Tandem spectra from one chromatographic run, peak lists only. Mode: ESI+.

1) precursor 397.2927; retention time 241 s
strong (>30%): 397.2929
medium (5-30%): 285.1653 173.0400 155.0308
weak (<5%): 379.3719 379.3272 284.2602 380.3532 296.1699 137.1538

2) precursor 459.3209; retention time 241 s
strong (>30%): 459.3223 69.0456
medium (5-30%): 442.3386 301.1349 399.2864 399.3040 391.2829 301.1512 424.3218 391.2690 149.0184
weak (<5%): 442.3297 424.2956 167.0336

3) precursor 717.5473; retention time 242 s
strong (>30%): 717.5543
medium (5-30%): 184.0722
weak (<5%): 699.5452 392.2924 699.4736 327.3434 177.0909 327.2709 149.0223 391.2901 391.2732 279.1609 576.5060 327.2505 326.3397 261.1554

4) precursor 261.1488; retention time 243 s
strong (>30%): 98.9738 149.0248 99.9772
medium (5-30%): 158.9939 159.0277 121.0958 160.0055 140.9977 54.9872 139.9998 201.0526

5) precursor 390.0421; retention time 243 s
strong (>30%): 149.0225 373.3257 167.0312 373.2897
medium (5-30%): 373.3340 355.3171 279.1550 355.2713 279.1626 261.1529
weak (<5%): 263.2303 123.1210

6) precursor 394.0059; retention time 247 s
strong (>30%): 151.0276 150.0260 149.0227
medium (5-30%): 152.0305 169.0380 168.0367 281.1642 167.0336 282.1672 71.0869 170.0408
weak (<5%): 280.1631 57.0720 113.1322 114.1352 72.0900 263.1539 121.0285 264.1561

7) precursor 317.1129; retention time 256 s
strong (>30%): 317.1145
medium (5-30%): 256.9626 59.0625
weak (<5%): 281.1808 98.9749 95.0905 214.9632

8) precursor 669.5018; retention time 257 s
strong (>30%): 669.4938
medium (5-30%): 610.4210 486.4330
weak (<5%): 413.2810 146.9806 667.3658

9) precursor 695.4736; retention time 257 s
strong (>30%): 695.4771 219.1730
medium (5-30%): 580.5411
weak (<5%): 163.1101 566.3270 622.3858

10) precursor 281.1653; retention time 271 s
strong (>30%): 151.0273 150.0254 149.0220
medium (5-30%): 281.1640 207.0911 206.0869
weak (<5%): 205.0815 122.0305 121.0286 93.0333 239.1486 246.1365

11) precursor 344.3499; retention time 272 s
strong (>30%): 344.3493 327.0782
medium (5-30%): 327.0059 251.0007 303.1467 251.0478
weak (<5%): 98.9828 327.2061 215.0241 152.0619 174.9907 309.2650 88.1135 153.0721 233.0347 309.2836 302.1442 229.1004 77.0393 303.1662

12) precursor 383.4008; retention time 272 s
strong (>30%): 301.1416 383.4017
medium (5-30%): 338.3373 339.0004 157.0995 323.2207
weak (<5%): 322.9890 107.0498 81.0717 59.0698 366.3528 135.1205 171.1154

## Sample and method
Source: Homo sapiens
Medium: delipidated serum DMEM
Treatment: BSA-oleate
Dose: 200 µM oleate for 24 h
Material: HuH-7_Lok liver cell line cells
Strain: HuH-7_Lok
Genotype: GCKR knockdown (shRNA)
Data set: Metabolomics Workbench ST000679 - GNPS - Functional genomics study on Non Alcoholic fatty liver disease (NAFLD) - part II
